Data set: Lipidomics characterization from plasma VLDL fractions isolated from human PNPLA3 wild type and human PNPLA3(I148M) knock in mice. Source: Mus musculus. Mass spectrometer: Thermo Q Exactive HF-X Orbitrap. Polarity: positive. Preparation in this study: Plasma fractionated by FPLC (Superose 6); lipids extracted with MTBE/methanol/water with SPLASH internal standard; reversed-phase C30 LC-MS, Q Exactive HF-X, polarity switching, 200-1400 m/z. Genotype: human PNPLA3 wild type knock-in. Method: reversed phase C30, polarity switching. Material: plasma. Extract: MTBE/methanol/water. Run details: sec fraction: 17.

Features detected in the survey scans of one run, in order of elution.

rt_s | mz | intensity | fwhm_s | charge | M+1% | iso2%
1473 | 730.6589 | 1.9e5 | 11 | - | - | -
1473 | 1078.1649 | 1.7e5 | 7 | - | - | -
1474 | 1085.0788 | 1.5e5 | 11 | - | - | -
1474 | 270.1559 | 1.3e5 | 6 | - | - | -
1475 | 769.6926 | 2.7e5 | 141 | - | - | -
1475 | 266.1475 | 2.1e5 | 24 | - | - | -
1475 | 1044.0316 | 1.9e5 | 7 | - | - | -
1475 | 589.6036 | 1.9e5 | 18 | - | - | -
1475 | 407.3349 | 1.9e5 | 15 | - | - | -
1475 | 518.2600 | 1.8e5 | 41 | - | - | -
1475 | 335.2188 | 1.8e5 | 15 | - | - | -
1475 | 378.3210 | 1.7e5 | 15 | - | - | -
1476 | 564.5365 | 2.0e5 | 8 | - | - | -
1476 | 248.1120 | 2.0e5 | 24 | - | - | -
1477 | 1049.1321 | 3.6e5 | 152 | - | - | -
1477 | 341.1116 | 2.6e5 | 192 | - | - | -
1477 | 1014.9986 | 2.1e5 | 4 | - | - | -
1477 | 605.6010 | 1.8e5 | 5 | - | - | -
1478 | 1068.0793 | 2.0e5 | 9 | - | - | -
1478 | 213.1711 | 1.5e5 | 13 | - | - | -
1479 | 1128.1248 | 1.7e5 | 4 | - | - | -
1479 | 222.1714 | 1.6e5 | 9 | - | - | -
1479 | 251.1253 | 1.6e5 | 7 | - | - | -
1480 | 337.1044 | 3.8e5 | 155 | - | - | -
1480 | 522.5089 | 1.9e5 | 4 | - | - | -
1480 | 356.2853 | 1.9e5 | 32 | - | - | -
1480 | 293.2084 | 1.8e5 | 10 | - | - | -
1480 | 323.2442 | 1.6e5 | 7 | - | - | -
1481 | 283.2243 | 3.5e5 | 116 | - | - | -
1481 | 240.1706 | 2.6e5 | 127 | - | - | -
1481 | 740.7013 | 2.3e5 | 41 | - | - | -
1481 | 308.2431 | 2.1e5 | 124 | - | - | -
1481 | 329.1569 | 2.1e5 | 19 | - | - | -
1481 | 309.2034 | 1.8e5 | 4 | - | - | -
1481 | 332.1491 | 1.8e5 | 8 | - | - | -
1481 | 739.7041 | 1.7e5 | 9 | - | - | -
1481 | 547.2889 | 1.7e5 | 14 | - | - | -
1481 | 252.1086 | 1.6e5 | 9 | - | - | -
1482 | 286.2376 | 2.0e5 | 34 | - | - | -
1482 | 311.1827 | 1.9e5 | 42 | - | - | -
1483 | 215.0791 | 4.5e5 | 149 | - | - | -
1483 | 276.1569 | 2.1e5 | 5 | - | - | -
1483 | 301.1263 | 2.0e5 | 62 | - | - | -
1483 | 207.1493 | 2.0e5 | 30 | - | - | -
1483 | 338.2174 | 1.9e5 | 30 | - | - | -
1483 | 496.3845 | 1.9e5 | 8 | - | - | -
1483 | 1041.0504 | 1.8e5 | 12 | - | - | -
1483 | 649.6315 | 1.8e5 | 12 | - | - | -
1483 | 257.1142 | 1.6e5 | 11 | - | - | -
1484 | 981.0308 | 1.7e5 | 19 | - | - | -
1484 | 320.1464 | 1.7e5 | 15 | - | - | -
1484 | 419.3152 | 1.6e5 | 9 | - | - | -
1484 | 304.1211 | 1.6e5 | 10 | - | - | -
1484 | 1084.0728 | 1.4e5 | 5 | - | - | -
1485 | 814.7151 | 2.9e5 | 136 | - | - | -
1485 | 341.1569 | 1.9e5 | 98 | - | - | -
1485 | 677.6629 | 1.9e5 | 15 | - | - | -
1485 | 475.3935 | 1.8e5 | 34 | - | - | -
1486 | 743.6778 | 2.6e5 | 76 | - | - | -
1486 | 231.1200 | 2.2e5 | 45 | - | - | -
1486 | 381.3401 | 2.0e5 | 9 | - | - | -
1486 | 293.1969 | 1.8e5 | 10 | - | - | -
1486 | 444.3237 | 1.8e5 | 72 | - | - | -
1486 | 432.2805 | 1.8e5 | 17 | - | - | -
1486 | 278.1601 | 1.5e5 | 10 | - | - | -
1486 | 281.2335 | 1.3e5 | 7 | - | - | -
1486 | 908.9751 | 4.4e5 | 196 | - | - | -
1486 | 680.5787 | 4.2e5 | 145 | - | - | -
1486 | 392.3134 | 4.1e5 | 147 | - | - | -
1486 | 390.2978 | 3.1e5 | 146 | - | - | -
1486 | 787.6888 | 2.5e5 | 53 | - | - | -
1486 | 1012.0154 | 2.4e5 | 82 | 1 | 70 | -
1486 | 248.1241 | 2.2e5 | 60 | - | - | -
1486 | 255.1449 | 2.1e5 | 45 | - | - | -
1486 | 266.1476 | 2.0e5 | 10 | - | - | -
1486 | 320.2559 | 1.9e5 | 38 | - | - | -
1486 | 261.2424 | 1.9e5 | 34 | - | - | -
1486 | 309.1534 | 1.5e5 | 17 | - | - | -
1486 | 343.2455 | 1.5e5 | 14 | - | - | -
1486 | 339.2137 | 1.5e5 | 12 | - | - | -
1487 | 966.0425 | 4.7e5 | 191 | - | - | -
1487 | 688.6394 | 4.6e5 | 146 | - | - | -
1487 | 986.8909 | 3.2e5 | 144 | - | - | -
1487 | 1100.0935 | 2.5e5 | 59 | - | - | -
1487 | 757.6931 | 2.3e5 | 140 | - | - | -
1487 | 1182.1844 | 2.0e5 | 19 | - | - | -
1487 | 373.1833 | 2.0e5 | 8 | - | - | -
1487 | 311.2077 | 1.9e5 | 5 | - | - | -
1487 | 245.1360 | 1.8e5 | 9 | - | - | -
1487 | 605.6009 | 1.7e5 | 10 | - | - | -
1487 | 494.4768 | 1.7e5 | 9 | - | - | -
1488 | 685.4364 | 3.2e5 | 110 | - | - | -
1488 | 765.7199 | 2.8e5 | 148 | - | - | -
1488 | 331.2092 | 2.5e5 | 16 | - | - | -
1488 | 369.2977 | 2.3e5 | 28 | - | - | -
1488 | 341.1934 | 2.1e5 | 24 | - | - | -
1488 | 263.0815 | 2.0e5 | 9 | - | - | -
1489 | 244.1656 | 3.4e5 | 268 | - | - | -
1489 | 425.2873 | 1.8e5 | 29 | - | - | -
1489 | 278.2689 | 1.7e5 | 7 | - | - | -
1489 | 577.5125 | 1.5e5 | 11 | - | - | -
1490 | 211.0965 | 2.2e5 | 45 | - | - | -
1490 | 209.1648 | 1.7e5 | 26 | - | - | -
1491 | 265.1270 | 2.6e5 | 101 | - | - | -
1492 | 1056.0429 | 2.1e5 | 29 | - | - | -
1492 | 719.6504 | 2.1e5 | 31 | - | - | -
1492 | 313.9962 | 2.0e5 | 66 | - | - | -
1492 | 419.3149 | 1.9e5 | 5 | - | - | -
1492 | 267.1433 | 1.8e5 | 20 | - | - | -
1492 | 262.0503 | 1.7e5 | 9 | - | - | -
1492 | 554.5333 | 1.6e5 | 23 | - | - | -
1492 | 211.1441 | 1.5e5 | 7 | - | - | -
1493 | 268.1020 | 3.3e5 | 217 | - | - | -
1493 | 268.1398 | 2.0e5 | 44 | - | - | -
1493 | 1013.9959 | 2.9e5 | 108 | 1 | 65 | -
1493 | 1044.0312 | 2.0e5 | 14 | - | - | -
1493 | 229.1048 | 1.9e5 | 17 | - | - | -
1493 | 372.2801 | 1.7e5 | 13 | - | - | -
1494 | 219.1451 | 2.9e5 | 215 | - | - | -
1494 | 265.2022 | 2.7e5 | 88 | - | - | -
1494 | 1077.1613 | 2.4e5 | 77 | - | - | -
1494 | 880.9426 | 1.8e5 | 14 | - | - | -
1494 | 251.2230 | 1.6e5 | 9 | - | - | -
1495 | 266.1727 | 3.4e5 | 146 | - | - | -
1495 | 726.6113 | 3.1e5 | 145 | - | - | -
1495 | 215.1754 | 2.3e5 | 149 | - | - | -
1495 | 279.1575 | 1.8e5 | 10 | - | - | -
1496 | 214.1801 | 2.2e5 | 8 | - | - | -
1496 | 258.1561 | 2.1e5 | 33 | - | - | -
1496 | 610.5958 | 2.1e5 | 12 | - | - | -
1496 | 385.2926 | 2.1e5 | 6 | - | - | -
1496 | 365.1550 | 1.8e5 | 10 | - | - | -
1496 | 1009.0624 | 1.8e5 | 16 | - | - | -
1496 | 813.8538 | 1.7e5 | 17 | - | - | -
1496 | 325.2599 | 1.7e5 | 8 | - | - | -
1497 | 546.2854 | 5.0e5 | 148 | - | - | -
1497 | 278.2689 | 1.7e5 | 9 | - | - | -
1497 | 224.1501 | 1.7e5 | 5 | - | - | -
1497 | 785.8220 | 1.6e5 | 6 | - | - | -
1497 | 281.1722 | 1.6e5 | 9 | - | - | -
1497 | 735.6384 | 1.4e5 | 5 | - | - | -
1498 | 252.1812 | 1.6e5 | 12 | - | - | -
1500 | 806.8153 | 1.8e5 | 14 | - | - | -
1500 | 409.3120 | 4.4e5 | 146 | - | - | -
1500 | 989.8626 | 2.4e5 | 133 | - | - | -
1500 | 271.1764 | 1.7e5 | 24 | - | - | -
1500 | 420.3319 | 1.6e5 | 6 | - | - | -
1500 | 270.1559 | 1.6e5 | 7 | - | - | -
1501 | 350.2663 | 4.2e5 | 146 | - | - | -
1501 | 1007.8642 | 3.9e5 | 138 | - | - | -
1501 | 202.1438 | 2.6e5 | 211 | - | - | -
1501 | 224.9093 | 2.1e5 | 24 | - | - | -
1501 | 791.6896 | 1.9e5 | 39 | - | - | -
1501 | 332.1487 | 1.9e5 | 10 | - | - | -
1501 | 261.0658 | 1.8e5 | 19 | - | - | -
1501 | 633.6313 | 1.7e5 | 7 | - | - | -
1502 | 381.1494 | 3.5e5 | 219 | - | - | -
1502 | 748.5249 | 3.3e5 | 149 | - | - | -
1502 | 1096.1087 | 2.8e5 | 104 | - | - | -
1502 | 659.6038 | 2.7e5 | 149 | - | - | -
1502 | 1183.1875 | 2.2e5 | 29 | - | - | -
1502 | 477.4783 | 2.1e5 | 115 | - | - | -
1502 | 204.1595 | 2.0e5 | 24 | - | - | -
1502 | 547.2889 | 2.0e5 | 26 | - | - | -
1502 | 739.7045 | 1.7e5 | 5 | - | - | -
1502 | 341.2298 | 1.6e5 | 11 | - | - | -
1502 | 496.3849 | 1.3e5 | 7 | - | - | -
1503 | 561.5722 | 2.2e5 | 45 | - | - | -
1503 | 266.1474 | 2.2e5 | 19 | - | - | -
1503 | 1068.0771 | 2.1e5 | 30 | - | - | -
1503 | 522.5088 | 1.7e5 | 14 | - | - | -
1503 | 338.2175 | 1.7e5 | 17 | - | - | -
1503 | 272.1857 | 1.5e5 | 9 | - | - | -
1505 | 540.4479 | 2.1e5 | 24 | - | - | -
1505 | 321.2643 | 1.7e5 | 18 | - | - | -
1505 | 571.4619 | 1.6e5 | 8 | - | - | -
1506 | 213.1096 | 4.1e5 | 155 | - | - | -
1506 | 717.6142 | 2.8e5 | 107 | - | - | -
1506 | 1084.0732 | 1.9e5 | 4 | - | - | -
1506 | 230.1752 | 1.9e5 | 5 | - | - | -
1506 | 771.6713 | 1.7e5 | 7 | - | - | -
1506 | 235.1174 | 1.7e5 | 3 | - | - | -
1507 | 354.2849 | 2.3e5 | 10 | - | - | -
1507 | 647.6275 | 2.3e5 | 8 | - | - | -
1507 | 246.1202 | 2.1e5 | 17 | - | - | -
1507 | 983.9836 | 2.0e5 | 23 | - | - | -
1507 | 378.3208 | 1.8e5 | 10 | - | - | -
1507 | 524.3674 | 1.7e5 | 11 | - | - | -
1507 | 494.4770 | 1.6e5 | 7 | - | - | -
1507 | 785.8227 | 1.6e5 | 13 | - | - | -
1507 | 453.3979 | 1.6e5 | 10 | - | - | -
1507 | 551.2408 | 3.0e5 | 146 | - | - | -
1507 | 469.3932 | 1.7e5 | 14 | - | - | -
1507 | 222.1348 | 1.5e5 | 11 | - | - | -
1507 | 677.6630 | 1.4e5 | 8 | - | - | -
1508 | 443.1830 | 4.1e5 | 146 | - | - | -
1508 | 257.1361 | 1.8e5 | 18 | - | - | -
1509 | 621.6001 | 2.3e5 | 10 | - | - | -
1509 | 649.6316 | 1.7e5 | 21 | - | - | -
1509 | 1078.1650 | 1.7e5 | 10 | - | - | -
